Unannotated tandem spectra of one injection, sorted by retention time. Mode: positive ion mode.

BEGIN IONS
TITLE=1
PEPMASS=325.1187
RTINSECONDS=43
104.111 81
114.116 57
120.080 68
121.064 57
128.070 61
130.065 59
149.059 79
150.066 582
161.069 73
165.048 59
165.069 68
174.053 59
176.066 57
177.048 61
181.088 70
184.073 116
192.076 999
193.079 166
212.944 75
226.141 64
261.022 64
279.030 57
END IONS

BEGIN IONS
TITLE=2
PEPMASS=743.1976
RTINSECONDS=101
163.064 63
185.042 65
199.027 68
221.041 115
261.070 76
276.999 61
326.037 63
355.134 48
356.086 37
369.082 57
383.095 999
383.298 46
384.063 44
384.100 255
384.175 44
413.142 159
416.063 59
422.088 55
452.085 70
475.098 55
663.209 65
END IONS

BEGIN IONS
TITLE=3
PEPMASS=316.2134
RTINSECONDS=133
152.046 189
153.051 208
163.042 134
166.059 194
167.071 343
170.056 244
178.064 438
179.033 268
182.058 999
190.059 156
191.069 185
192.078 180
193.047 203
194.057 814
195.062 223
197.081 561
198.085 185
205.051 242
220.074 201
221.080 182
227.087 156
263.090 213
END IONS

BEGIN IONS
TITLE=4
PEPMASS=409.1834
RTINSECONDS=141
118.089 33
131.086 42
136.062 150
137.059 49
164.059 69
178.021 33
178.070 36
184.073 40
189.058 41
193.045 37
206.087 38
225.112 43
241.139 164
251.126 43
260.149 97
277.154 44
278.093 53
278.161 999
279.163 173
287.036 38
391.191 34
409.183 692
END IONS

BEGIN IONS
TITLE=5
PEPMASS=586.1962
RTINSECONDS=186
127.078 123
181.051 164
183.102 128
184.077 191
185.125 174
209.117 285
245.068 123
249.148 193
253.069 166
267.157 316
268.164 195
297.102 128
305.103 135
305.137 198
307.151 376
395.203 999
396.162 125
396.209 268
399.189 239
415.162 140
475.135 147
583.321 121
END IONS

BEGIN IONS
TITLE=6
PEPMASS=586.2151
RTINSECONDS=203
97.099 71
137.060 85
140.048 70
151.040 189
161.059 85
177.053 89
181.049 999
181.084 71
182.053 120
184.076 102
185.077 97
188.087 73
215.097 78
217.124 82
305.138 257
306.136 83
321.097 76
325.087 90
327.078 89
363.177 89
375.164 89
583.305 162
END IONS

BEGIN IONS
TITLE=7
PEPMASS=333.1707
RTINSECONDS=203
109.064 279
137.059 999
151.073 180
167.073 219
174.070 180
176.074 161
178.077 154
181.064 216
193.103 195
195.079 262
210.065 317
211.072 295
212.081 170
221.064 279
221.095 199
223.075 274
225.091 228
227.105 413
228.075 166
238.064 240
253.085 329
269.082 154
END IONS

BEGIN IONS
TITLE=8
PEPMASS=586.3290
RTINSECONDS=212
121.063 136
124.999 104
127.073 102
137.059 156
139.112 99
145.100 138
153.090 99
165.089 138
179.107 99
181.050 999
182.055 164
184.073 703
199.061 118
239.063 99
259.085 108
277.097 223
279.096 100
341.116 112
401.122 106
583.307 150
583.376 258
584.289 120
END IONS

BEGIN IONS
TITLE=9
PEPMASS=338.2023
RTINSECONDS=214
79.053 506
93.070 703
95.047 715
95.084 814
97.062 975
105.068 629
107.050 629
119.082 666
121.063 543
135.079 691
137.096 740
145.103 802
149.096 654
159.113 518
163.075 592
163.108 666
207.097 678
209.097 666
277.175 814
293.165 617
336.191 592
338.202 999
END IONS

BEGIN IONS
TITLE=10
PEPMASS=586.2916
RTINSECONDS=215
86.096 66
147.081 45
151.038 47
163.116 74
165.091 94
181.051 181
181.119 49
184.073 999
185.076 50
199.068 53
201.129 56
205.126 45
207.067 48
219.102 55
306.163 50
337.075 55
350.205 45
372.107 58
583.307 65
583.364 122
584.311 97
584.385 73
END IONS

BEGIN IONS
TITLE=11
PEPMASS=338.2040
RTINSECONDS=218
95.047 481
107.050 999
109.065 518
123.079 472
125.059 564
127.076 379
129.084 352
133.103 787
136.083 490
141.055 361
149.061 537
149.093 583
158.998 444
165.087 453
170.994 379
173.101 610
175.106 453
179.101 490
187.149 361
277.085 370
336.186 759
338.202 851
END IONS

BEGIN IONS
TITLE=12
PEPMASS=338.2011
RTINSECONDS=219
95.086 545
107.070 363
107.084 520
109.064 529
109.102 421
119.082 487
133.102 322
137.060 405
137.095 628
147.121 355
160.082 355
161.097 470
163.109 413
164.106 330
165.128 644
177.088 388
181.093 339
251.140 330
259.121 429
267.090 421
336.186 570
338.201 999
END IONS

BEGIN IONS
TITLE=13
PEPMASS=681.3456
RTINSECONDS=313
97.100 88
111.081 81
135.080 83
137.093 103
167.106 89
171.099 101
189.113 111
211.093 81
217.120 80
227.129 124
235.132 143
237.110 74
267.121 221
337.234 83
379.213 72
437.216 143
493.241 339
494.244 110
679.346 161
679.384 234
679.451 290
681.344 999
END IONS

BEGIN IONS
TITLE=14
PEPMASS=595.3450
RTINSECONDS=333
95.084 84
119.087 115
123.079 96
125.097 90
135.080 85
152.111 84
159.113 117
184.075 92
193.119 85
205.121 98
209.118 164
209.154 88
211.095 118
213.111 105
275.126 93
349.140 90
405.229 94
407.241 130
409.221 121
592.320 93
593.327 113
595.343 999
END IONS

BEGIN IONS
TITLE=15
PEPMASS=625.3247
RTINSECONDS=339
193.122 27
227.127 50
267.948 27
289.942 42
331.953 40
353.950 34
393.972 52
413.978 32
415.972 40
435.232 27
437.212 74
455.985 52
475.995 40
477.989 58
478.992 29
540.006 170
541.007 63
558.017 34
559.018 33
622.028 999
623.031 374
623.340 94
END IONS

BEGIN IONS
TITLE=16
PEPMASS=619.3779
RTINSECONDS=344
107.082 87
125.097 130
143.107 97
204.973 99
227.127 205
287.949 92
331.955 115
351.961 121
353.957 97
373.961 119
393.970 247
413.976 170
415.233 123
415.973 195
455.986 226
475.995 201
477.987 449
540.005 999
541.008 84
558.019 529
617.365 181
619.381 166
END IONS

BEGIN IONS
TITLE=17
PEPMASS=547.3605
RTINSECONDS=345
107.085 176
125.095 111
139.075 102
145.098 85
173.129 89
185.133 129
203.102 85
221.119 102
241.154 111
245.148 93
246.160 98
267.161 100
277.178 100
291.202 102
311.183 91
350.212 87
405.263 85
431.276 131
447.276 87
489.323 124
545.344 443
547.355 999
END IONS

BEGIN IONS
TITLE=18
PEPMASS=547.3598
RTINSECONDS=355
95.085 126
109.082 83
109.102 103
123.079 91
124.107 85
125.096 193
127.076 83
157.088 122
163.113 120
165.087 115
175.096 89
185.081 130
213.111 142
227.127 132
251.157 93
293.210 89
363.222 91
447.275 91
461.289 136
489.330 93
545.349 193
547.359 999
END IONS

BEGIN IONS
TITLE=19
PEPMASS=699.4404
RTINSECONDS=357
91.052 45
107.088 39
125.095 33
139.076 35
141.092 35
143.108 43
163.109 46
187.114 32
191.112 36
222.155 45
227.129 60
275.202 31
295.220 32
321.208 40
323.207 35
383.276 33
514.292 46
605.427 58
696.427 44
697.336 35
697.422 105
699.443 999
END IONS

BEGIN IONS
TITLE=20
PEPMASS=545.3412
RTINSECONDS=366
83.084 185
97.099 238
125.095 347
145.103 189
157.081 177
189.112 543
199.145 196
213.086 211
213.110 509
227.128 999
227.205 558
335.218 192
345.205 181
371.242 332
383.208 181
403.243 256
431.278 260
445.254 189
447.277 200
527.324 219
543.325 324
545.346 882
END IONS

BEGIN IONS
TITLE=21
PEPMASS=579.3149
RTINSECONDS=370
93.070 94
107.085 86
121.102 83
163.114 74
171.102 75
209.080 93
211.094 81
211.126 67
221.148 65
223.130 84
263.161 83
267.156 97
280.156 70
332.193 65
369.225 71
375.252 65
391.203 161
392.211 87
393.232 67
576.327 74
577.326 154
579.314 999
END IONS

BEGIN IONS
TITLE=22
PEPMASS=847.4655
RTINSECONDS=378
107.086 46
139.074 59
155.105 40
184.068 41
227.124 103
255.231 40
265.144 35
277.208 33
314.277 43
317.171 38
347.089 44
421.212 41
463.286 33
484.375 35
505.267 60
516.262 33
567.320 41
591.225 96
685.410 46
845.468 53
845.516 47
847.465 999
END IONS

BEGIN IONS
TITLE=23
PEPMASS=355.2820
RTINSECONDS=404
134.992 53
141.965 54
145.103 54
183.114 64
189.102 56
305.083 56
315.236 68
353.188 33
355.282 999
END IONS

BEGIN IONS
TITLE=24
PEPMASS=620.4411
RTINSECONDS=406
125.991 33
269.937 43
287.948 38
289.946 41
311.946 39
331.953 82
333.953 34
351.962 39
353.955 40
393.970 121
413.982 105
415.970 63
416.966 30
455.989 81
457.985 40
475.995 148
477.990 246
478.984 31
540.005 464
541.011 87
558.016 122
620.441 999
END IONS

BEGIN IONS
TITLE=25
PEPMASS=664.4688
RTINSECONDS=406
90.063 48
159.116 64
184.074 105
193.127 58
205.127 90
227.127 79
245.136 104
255.228 57
277.155 43
277.224 41
309.097 44
317.209 40
391.212 40
394.207 42
422.268 40
586.809 47
606.411 44
661.362 100
662.351 55
662.433 41
662.492 45
664.466 999
END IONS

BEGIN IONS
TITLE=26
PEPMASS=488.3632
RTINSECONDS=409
89.976 19
91.056 23
107.084 19
109.066 20
123.023 20
137.096 18
175.109 18
179.068 21
180.101 21
243.182 20
267.161 23
301.014 19
305.233 21
356.261 18
364.217 21
390.421 18
391.047 21
422.056 20
443.086 20
454.362 20
485.258 25
488.363 999
END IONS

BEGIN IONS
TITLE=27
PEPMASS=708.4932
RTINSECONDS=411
133.086 147
135.079 180
147.116 243
149.101 120
171.096 127
184.070 120
185.090 156
203.130 130
204.071 123
250.173 120
341.094 120
369.106 140
395.299 127
425.195 170
501.024 120
501.211 130
582.240 143
659.451 140
698.421 120
705.406 186
706.398 120
708.491 999
END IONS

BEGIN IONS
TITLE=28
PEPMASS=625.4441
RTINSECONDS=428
250.911 26
290.931 27
331.957 27
351.963 43
353.959 27
393.974 26
395.969 29
413.979 48
437.217 36
437.343 27
455.991 36
456.991 43
476.988 33
477.988 49
540.007 148
541.009 68
542.008 33
558.014 44
622.028 999
622.135 28
623.030 376
625.453 27
END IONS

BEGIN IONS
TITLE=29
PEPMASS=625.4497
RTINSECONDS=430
182.969 40
267.944 33
336.948 29
351.956 28
373.962 29
393.970 50
395.971 33
413.982 28
415.970 43
437.222 46
455.987 42
456.993 36
457.976 54
475.992 46
476.992 35
477.986 64
540.008 163
541.006 94
558.018 42
559.017 28
622.029 999
623.031 396
END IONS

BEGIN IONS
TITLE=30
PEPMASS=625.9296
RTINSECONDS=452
153.095 78
177.112 92
217.202 86
246.973 69
271.000 69
291.162 69
293.176 99
307.265 69
332.939 97
373.960 84
403.250 97
413.972 69
437.211 99
455.981 67
476.999 90
477.990 105
541.007 198
542.017 92
559.025 90
622.031 297
623.032 999
624.034 280
END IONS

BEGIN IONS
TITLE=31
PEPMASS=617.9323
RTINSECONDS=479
89.054 251
133.086 212
137.054 198
155.098 212
203.128 227
227.130 236
265.946 362
283.170 362
288.197 198
289.941 251
333.190 251
333.951 203
351.947 203
373.965 275
377.220 227
393.969 328
413.978 270
457.979 367
469.345 299
477.991 517
540.006 999
558.020 632
END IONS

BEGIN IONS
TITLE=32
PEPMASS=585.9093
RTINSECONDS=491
153.075 737
161.130 832
181.088 951
245.121 761
247.152 999
256.155 880
263.160 856
267.188 832
296.159 832
297.128 761
313.158 856
324.181 761
383.211 737
417.238 809
545.274 832
552.328 951
553.372 737
557.983 785
565.374 761
565.884 785
583.259 809
583.295 714
END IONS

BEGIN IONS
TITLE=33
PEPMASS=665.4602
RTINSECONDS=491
87.042 153
121.065 77
125.094 64
136.064 89
184.074 141
211.094 140
218.155 64
227.126 110
409.217 125
439.200 82
455.372 76
475.292 66
477.354 163
478.354 108
495.267 95
496.265 79
505.350 100
551.335 74
622.042 67
663.469 62
663.744 64
665.459 999
END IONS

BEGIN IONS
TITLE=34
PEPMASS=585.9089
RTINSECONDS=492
99.077 774
101.055 849
109.095 849
125.001 999
129.018 799
177.115 799
183.104 724
215.159 824
223.145 599
227.134 774
263.166 749
263.945 824
277.052 924
291.210 849
303.056 749
313.281 824
333.176 824
369.152 749
409.215 874
547.276 799
583.308 599
END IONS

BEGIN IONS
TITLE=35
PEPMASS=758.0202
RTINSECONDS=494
117.089 277
139.022 169
139.076 145
175.134 127
184.897 155
186.134 188
193.082 145
215.140 141
245.138 164
267.164 117
313.197 178
369.182 145
378.829 145
385.252 150
447.288 113
454.260 150
555.353 150
563.366 216
599.347 117
679.445 131
756.513 305
758.018 999
END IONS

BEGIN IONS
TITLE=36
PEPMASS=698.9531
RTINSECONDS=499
87.044 348
109.089 88
116.080 88
189.168 82
203.128 88
215.065 88
217.079 120
221.115 107
227.129 126
261.145 99
357.152 88
365.020 85
417.242 123
475.289 140
531.337 93
675.383 99
675.451 140
675.961 88
676.978 101
690.454 99
697.358 99
698.950 999
END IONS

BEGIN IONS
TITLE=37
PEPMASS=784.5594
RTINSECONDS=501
117.091 999
124.088 356
125.001 253
125.103 240
145.105 246
175.133 486
177.112 410
184.083 417
215.144 274
233.174 739
237.045 267
241.193 253
285.128 233
291.213 383
332.237 287
371.223 294
426.200 233
595.208 274
611.216 240
648.593 233
661.446 240
781.393 287
END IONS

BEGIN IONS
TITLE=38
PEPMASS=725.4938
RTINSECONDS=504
87.043 513
145.083 321
203.129 808
204.131 330
213.046 348
219.129 452
227.140 313
233.167 313
311.295 382
341.189 313
395.213 356
510.325 339
517.327 330
551.316 356
608.397 313
661.442 321
685.427 999
686.427 400
721.523 478
722.495 330
723.488 330
725.485 625
END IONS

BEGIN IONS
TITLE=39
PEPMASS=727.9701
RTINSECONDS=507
87.043 282
121.102 95
161.132 108
181.119 95
203.125 160
250.113 100
258.160 92
261.167 146
279.160 108
293.901 95
303.118 95
441.022 95
481.197 114
533.318 103
649.417 130
685.445 138
687.442 95
704.464 225
709.808 133
725.486 319
726.182 179
727.970 999
END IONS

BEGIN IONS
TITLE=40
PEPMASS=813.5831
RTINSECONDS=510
107.093 351
115.074 351
117.090 659
127.103 383
159.086 351
186.123 733
189.077 361
193.088 383
203.133 372
233.177 999
234.123 446
255.152 383
263.199 351
281.142 617
335.224 351
371.247 383
388.695 404
433.228 351
515.335 383
554.975 468
679.461 531
680.408 404
END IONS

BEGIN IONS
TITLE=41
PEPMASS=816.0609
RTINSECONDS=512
117.091 85
122.071 117
175.135 155
190.026 88
227.126 88
231.007 107
233.178 112
237.106 85
273.181 91
291.217 117
320.149 85
410.900 91
463.076 93
470.437 101
503.284 96
504.292 91
680.460 99
736.490 104
795.557 88
813.559 96
814.545 107
816.061 999
END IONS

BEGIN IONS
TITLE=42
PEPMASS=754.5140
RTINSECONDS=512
87.043 999
87.068 265
101.061 235
160.143 250
184.075 303
197.119 242
203.127 969
229.143 295
234.181 265
255.193 250
342.198 310
345.211 242
359.206 348
417.243 242
435.274 257
457.283 371
472.230 250
515.321 409
533.331 303
534.340 310
724.238 325
751.484 242
END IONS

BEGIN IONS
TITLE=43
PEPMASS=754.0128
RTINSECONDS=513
87.043 999
89.049 245
117.090 670
200.117 226
203.126 664
204.130 335
233.178 354
235.178 226
262.175 232
279.224 239
291.213 329
319.207 239
341.191 470
390.267 226
417.244 226
419.250 226
421.904 226
475.286 251
515.326 258
649.417 284
733.987 239
750.534 232
END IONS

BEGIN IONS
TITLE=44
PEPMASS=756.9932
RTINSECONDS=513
87.043 126
89.051 70
111.044 72
117.088 76
121.096 70
145.090 97
219.038 72
242.875 78
261.168 107
265.180 74
278.117 84
371.251 74
415.231 86
417.244 76
429.278 135
445.268 70
475.285 150
533.326 107
707.460 84
733.992 158
734.980 72
756.993 999
END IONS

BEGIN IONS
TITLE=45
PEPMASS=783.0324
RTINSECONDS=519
87.043 999
87.073 195
88.045 176
117.093 504
167.148 166
181.126 176
203.129 176
233.174 281
234.177 195
261.168 476
277.138 166
291.217 338
380.261 181
447.313 166
534.387 209
559.514 185
575.422 176
650.412 176
707.449 190
762.525 176
763.005 185
781.492 185
END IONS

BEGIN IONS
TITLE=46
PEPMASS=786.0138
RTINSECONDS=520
87.043 53
99.080 64
175.001 54
175.135 53
197.112 53
203.127 130
255.157 57
261.169 87
319.211 108
341.190 130
342.198 56
352.815 57
371.245 54
457.287 71
487.325 68
559.513 61
560.524 61
573.362 60
707.451 67
783.909 57
784.034 80
786.014 999
END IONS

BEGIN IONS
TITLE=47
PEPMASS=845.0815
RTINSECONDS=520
83.088 64
99.079 68
115.112 59
117.092 116
175.136 165
178.911 81
221.112 66
233.175 77
291.216 107
371.241 101
405.308 61
429.269 68
504.015 66
559.512 175
560.516 72
679.471 75
709.278 73
750.600 61
841.998 73
842.576 81
843.564 151
845.081 999
END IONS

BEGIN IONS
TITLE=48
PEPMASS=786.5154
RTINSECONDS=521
87.044 418
107.084 109
135.119 112
175.130 183
203.128 254
229.149 125
250.144 109
261.172 106
283.288 125
341.200 186
381.228 106
399.236 186
417.237 199
476.286 128
559.518 199
588.319 106
650.425 122
699.463 109
758.021 157
767.509 122
784.766 106
786.518 999
END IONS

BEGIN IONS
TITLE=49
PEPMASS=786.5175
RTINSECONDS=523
87.044 238
88.046 129
123.034 145
124.084 165
125.094 129
162.020 137
175.138 153
185.081 149
186.118 129
203.116 145
243.993 153
341.200 193
359.204 133
445.184 137
559.512 314
574.376 137
649.432 193
762.508 202
764.008 133
764.862 165
783.500 149
786.516 999
END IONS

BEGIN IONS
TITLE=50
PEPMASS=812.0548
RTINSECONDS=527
83.057 187
87.043 999
117.094 222
175.130 278
203.130 504
204.134 187
233.174 237
255.161 293
261.172 494
319.217 182
341.194 469
364.886 197
399.236 262
561.416 212
573.350 212
591.360 182
621.395 202
631.423 182
649.405 222
739.808 187
791.554 207
812.049 202
END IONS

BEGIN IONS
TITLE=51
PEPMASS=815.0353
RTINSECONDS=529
87.044 352
117.089 58
177.123 63
200.956 63
203.128 109
209.048 52
359.197 80
417.244 87
429.283 111
430.284 60
457.274 67
475.290 52
533.323 52
571.388 58
591.367 102
649.775 53
705.430 68
792.044 71
793.035 68
802.169 54
813.078 57
815.036 999
END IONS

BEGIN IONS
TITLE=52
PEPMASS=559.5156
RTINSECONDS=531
80.945 76
87.047 84
103.063 76
104.008 79
109.109 89
141.160 84
179.105 93
184.884 113
207.080 96
209.100 86
249.104 91
275.123 128
285.943 84
295.889 89
318.014 84
320.227 79
334.189 86
383.015 81
403.210 89
437.033 79
515.321 93
559.514 999
END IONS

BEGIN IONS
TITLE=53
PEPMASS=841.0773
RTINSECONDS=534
87.044 999
99.079 438
117.090 510
175.132 576
203.129 984
215.140 277
233.174 387
258.162 510
261.167 335
262.169 401
265.137 350
279.138 277
291.216 277
393.800 292
399.236 335
407.301 314
429.264 306
475.278 306
589.341 299
591.377 299
707.447 343
708.442 299
END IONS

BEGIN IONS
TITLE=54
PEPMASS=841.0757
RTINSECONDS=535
87.043 999
117.090 364
145.088 295
175.132 197
177.088 131
200.122 167
203.128 537
233.176 216
255.162 229
261.171 197
319.211 157
341.192 318
350.261 134
359.207 147
360.207 144
417.243 183
475.281 242
476.273 124
573.353 134
825.541 134
837.505 170
841.079 301
END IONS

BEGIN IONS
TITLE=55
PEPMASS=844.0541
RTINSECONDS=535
87.043 151
145.086 57
203.127 119
233.177 76
261.170 88
319.193 38
341.196 68
344.218 47
359.207 76
399.232 50
417.244 39
533.326 60
589.344 42
591.363 49
766.518 58
773.429 38
821.506 43
821.550 42
823.545 45
841.082 72
841.579 38
844.057 999
END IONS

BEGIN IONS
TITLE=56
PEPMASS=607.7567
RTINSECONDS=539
117.090 888
121.102 684
125.100 962
157.120 999
205.085 684
211.096 740
231.219 666
233.176 721
255.154 629
268.870 629
295.894 647
313.201 869
317.872 684
351.727 666
371.232 703
389.255 962
400.260 610
429.287 666
438.796 629
505.339 721
555.375 647
605.447 980
END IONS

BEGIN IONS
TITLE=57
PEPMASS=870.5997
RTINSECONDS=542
77.029 262
87.043 969
117.090 573
123.041 250
171.061 225
200.122 414
203.127 999
229.143 305
233.163 451
233.181 463
255.163 274
261.169 518
292.204 231
319.211 390
350.258 238
354.220 256
457.274 408
533.334 530
631.416 305
649.413 274
708.471 274
870.597 378
END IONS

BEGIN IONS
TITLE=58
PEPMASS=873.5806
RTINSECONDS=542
87.043 246
175.134 104
200.122 62
203.125 97
209.233 69
261.170 128
268.067 69
341.196 95
397.231 64
416.234 73
417.245 127
457.249 64
475.276 82
530.881 69
573.383 71
740.661 68
850.579 64
870.109 85
870.573 94
870.610 109
871.095 92
873.578 999
END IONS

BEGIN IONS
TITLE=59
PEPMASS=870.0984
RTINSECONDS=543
87.043 809
88.047 139
99.079 161
117.090 268
145.086 220
176.143 121
200.124 118
203.126 999
221.140 142
234.182 145
261.168 212
291.218 166
319.212 182
341.195 281
417.248 129
429.251 126
473.275 155
475.286 201
649.411 147
707.449 185
823.532 161
870.102 153
END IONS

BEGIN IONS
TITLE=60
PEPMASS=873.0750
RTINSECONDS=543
87.044 109
117.092 69
145.085 40
157.124 46
200.120 61
203.128 120
229.131 41
229.152 52
261.166 52
341.197 39
418.257 41
457.283 44
533.328 64
591.365 53
766.513 76
823.537 40
824.544 38
869.325 38
870.092 49
870.602 65
871.127 52
873.079 999
END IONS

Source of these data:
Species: Homo sapiens
Mass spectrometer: maXis
Preparation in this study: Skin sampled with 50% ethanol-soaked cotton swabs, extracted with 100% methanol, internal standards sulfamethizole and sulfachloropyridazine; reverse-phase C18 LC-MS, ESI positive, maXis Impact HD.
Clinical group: transplant recipients, chronic illness
Treatment: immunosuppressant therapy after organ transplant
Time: lab visit
Material: face skin swab
Side: Right
Extract: methanol 100%
Method: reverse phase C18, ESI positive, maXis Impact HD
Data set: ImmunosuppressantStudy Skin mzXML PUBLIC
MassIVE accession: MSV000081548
